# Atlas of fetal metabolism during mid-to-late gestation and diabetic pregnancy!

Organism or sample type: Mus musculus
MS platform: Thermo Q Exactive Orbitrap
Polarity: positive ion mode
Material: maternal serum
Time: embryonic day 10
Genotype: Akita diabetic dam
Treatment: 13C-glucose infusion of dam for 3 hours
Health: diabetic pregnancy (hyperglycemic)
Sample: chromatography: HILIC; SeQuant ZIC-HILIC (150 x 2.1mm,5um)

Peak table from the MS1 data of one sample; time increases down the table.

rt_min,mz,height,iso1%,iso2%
5.67,180.0318,2.5e4,-,-
5.67,295.0767,2.3e4,-,-
5.67,241.0421,2.3e4,-,-
5.67,378.1312,2.0e4,-,-
5.72,194.1016,1.5e5,-,-
5.72,267.0576,1.1e5,-,-
5.72,170.1000,5.2e4,-,-
5.72,172.0362,4.7e4,-,-
5.72,300.1905,3.1e4,-,-
5.72,334.1745,2.3e4,-,-
5.77,166.0718,2.3e5,-,-
5.77,116.1025,1.6e5,-,-
5.77,240.1080,1.2e5,-,-
5.77,227.0783,5.7e4,-,-
5.77,504.1349,4.4e4,-,-
5.77,176.9917,2.7e4,-,-
5.77,244.0784,2.5e4,-,-
5.77,162.0495,2.5e4,-,-
5.77,192.1223,2.4e4,-,-
5.77,243.0523,1.8e4,-,-
5.83,70.0656,2.8e5,-,-
5.83,482.1531,2.4e5,17,-
5.83,270.0725,4.5e4,-,-
5.83,245.1485,4.5e4,-,-
5.83,320.1589,3.9e4,-,-
5.83,923.7946,3.2e4,-,-
5.83,112.0756,1.3e4,-,-
5.88,116.0522,1.8e5,-,-
5.88,224.1120,1.6e5,27,15
5.88,173.0914,7.0e4,-,-
5.88,337.1589,5.5e4,-,-
5.88,456.1018,3.5e4,-,-
5.88,381.1782,3.3e4,-,-
5.88,219.1218,3.3e4,-,-
5.88,113.1076,3.1e4,-,-
5.88,262.1382,3.1e4,-,-
5.88,923.5738,3.0e4,-,-
5.88,334.1845,2.3e4,-,-
5.88,201.1113,2.0e4,-,-
5.88,281.2656,1.5e4,-,-
5.88,831.6152,1.3e4,-,-
5.93,116.0791,2.4e5,-,-
5.93,160.0963,2.4e5,-,-
5.93,116.0643,2.3e5,16,-
5.93,116.0608,1.9e5,-,-
5.93,116.0810,1.6e5,-,-
5.93,227.1380,4.7e4,-,-
5.93,923.4629,4.6e4,-,-
5.93,230.1323,4.0e4,-,-
5.93,236.1482,3.9e4,-,-
5.93,90.0916,3.7e4,-,-
5.93,117.0393,3.3e4,-,-
5.93,394.0910,2.9e4,-,-
5.93,360.0775,2.6e4,-,-
5.93,873.3257,2.5e4,151,-
5.99,138.0520,2.1e5,-,-
5.99,731.2367,1.8e5,44,-
5.99,354.2006,1.1e5,25,-
5.99,211.1045,9.9e4,-,-
5.99,286.1748,6.7e4,-,-
5.99,160.0339,6.4e4,-,-
5.99,219.1331,6.3e4,-,-
5.99,309.1462,4.9e4,-,-
5.99,696.0526,4.2e4,-,-
5.99,154.0259,3.5e4,-,-
5.99,872.0218,3.3e4,-,-
5.99,187.1434,3.0e4,-,-
5.99,831.2150,2.4e4,-,-
5.99,190.0492,2.3e4,-,-
5.99,174.1482,1.9e4,-,-
5.99,123.0549,1.7e4,-,-
5.99,74.0968,1.6e4,-,-
6.04,970.1419,1.3e5,179,-
6.04,968.5826,1.2e5,-,-
6.04,968.8057,8.2e4,-,-
6.04,133.0192,7.4e4,-,-
6.04,969.2505,6.9e4,-,-
6.04,968.3605,6.6e4,120,-
6.04,968.1366,4.8e4,74,-
6.04,748.2267,4.1e4,-,-
6.04,968.2505,4.1e4,-,-
6.04,498.2782,3.2e4,-,-
6.04,217.1175,2.4e4,-,-
6.04,205.1175,2.0e4,-,-
6.04,262.1274,2.0e4,-,-
6.10,90.0552,2.2e5,-,-
6.10,970.2533,1.9e5,135,-
6.10,250.0500,1.8e5,-,-
6.10,226.0442,1.2e5,-,-
6.10,116.0884,9.9e4,-,-
6.10,290.1585,9.4e4,-,-
6.10,182.1078,7.4e4,-,-
6.10,382.1244,6.1e4,-,-
6.10,119.0488,5.6e4,-,-
6.10,182.0166,5.0e4,-,-
6.10,797.2460,4.9e4,-,-
6.10,297.1433,4.2e4,-,-
6.10,266.1224,3.3e4,-,-
6.10,871.7237,3.3e4,-,-
6.10,190.1431,3.2e4,-,-
6.10,183.0775,2.6e4,-,-
6.10,871.8247,2.6e4,-,-
6.10,225.0861,2.5e4,-,-
6.10,206.0661,1.6e4,-,-
6.15,254.1224,1.5e5,-,-
6.15,143.0811,1.4e5,-,-
6.15,314.1332,1.3e5,-,-
6.15,204.0624,1.2e5,-,-
6.15,147.0436,9.1e4,-,-
6.15,133.1012,8.1e4,-,-
6.15,250.1386,8.0e4,-,-
6.15,970.0283,7.6e4,272,-
6.15,875.7316,6.7e4,-,-
6.15,123.0439,6.6e4,-,-
6.15,133.0448,5.7e4,-,-
6.15,873.4274,5.5e4,-,-
6.15,871.9259,5.2e4,-,-
6.15,134.0574,4.9e4,-,-
6.15,171.0159,4.9e4,-,-
6.15,144.0646,4.2e4,-,-
6.15,972.3667,4.0e4,129,-
6.15,220.0362,4.0e4,-,-
6.15,363.1532,3.6e4,-,-
6.15,874.5305,3.5e4,88,-
6.15,265.1132,3.4e4,-,-
6.15,749.2292,3.2e4,-,-
6.15,180.0683,3.2e4,-,-
6.15,971.9216,3.0e4,160,-
6.15,872.1248,3.0e4,-,-
6.15,973.1454,2.5e4,-,-
6.15,153.0751,2.4e4,-,-
6.20,161.0916,3.9e5,-,-
6.20,162.1665,3.8e5,-,-
6.20,162.0554,2.2e5,-,-
6.20,279.0998,2.0e5,19,-
6.20,393.1673,1.2e5,-,-
6.20,160.1863,1.1e5,-,-
6.20,364.0904,9.9e4,-,-
6.20,236.1231,9.4e4,-,-
6.20,968.4720,9.0e4,-,-
6.20,175.0572,8.8e4,-,-
6.20,876.0327,8.0e4,82,-
6.20,160.0772,7.1e4,-,-
6.20,971.5884,5.5e4,-,-
6.20,231.0620,4.8e4,-,-
6.20,122.1170,3.8e4,-,-
6.20,182.0900,3.5e4,-,-
6.20,972.9229,3.4e4,114,-
6.20,157.0967,3.1e4,-,-
6.20,301.0819,3.0e4,-,-
6.20,973.7017,2.9e4,-,-
6.20,198.0881,2.6e4,-,-
6.20,118.1225,2.3e4,-,-
6.20,169.1329,1.6e4,-,-
6.25,162.0851,1.3e5,-,-
6.25,971.2540,8.7e4,-,-
6.25,219.0968,8.6e4,-,-
6.25,875.8323,8.3e4,101,-
6.25,232.1171,8.3e4,-,-
6.25,968.9187,7.7e4,-,-
6.25,972.0369,7.1e4,-,-
6.25,160.1088,7.0e4,-,-
6.25,876.7338,6.2e4,-,-
6.25,162.0215,5.4e4,-,-
6.25,873.7271,4.3e4,142,-
6.25,329.0940,4.3e4,-,-
6.25,873.6267,4.3e4,122,-
6.25,338.1638,4.2e4,-,-
6.25,365.1727,4.2e4,-,-
6.25,160.1384,4.0e4,-,-
6.25,160.1472,3.0e4,-,-
6.25,871.5224,2.9e4,-,-
6.25,311.0201,2.8e4,-,-
6.25,434.0369,2.1e4,-,-
6.30,163.1092,1.8e5,-,-
6.30,188.0346,1.2e5,-,-
6.30,332.1437,9.0e4,-,-
6.30,875.4305,8.3e4,79,-
6.30,875.2293,8.1e4,80,-
6.30,161.1299,4.9e4,-,-
6.30,445.1629,4.7e4,-,-
6.30,873.5275,4.0e4,-,-
6.30,174.0326,3.6e4,-,-
6.30,307.1123,3.0e4,-,-
6.30,206.0441,2.9e4,-,-
6.30,209.0680,2.6e4,-,-
6.30,124.0966,2.5e4,-,-
6.30,173.0551,2.1e4,-,-
6.30,416.0263,1.8e4,-,-
6.30,213.1589,1.6e4,-,-
6.36,162.0876,2.5e5,13,-
6.36,162.0986,1.1e5,-,-
6.36,386.1940,8.0e4,-,-
6.36,175.1681,7.8e4,-,-
6.36,176.1048,7.0e4,-,-
6.36,344.1326,4.7e4,-,-
6.36,213.0840,4.4e4,-,-
6.36,874.3307,4.1e4,-,-
6.36,382.1987,2.9e4,-,-
6.41,144.1015,3.4e5,7,-
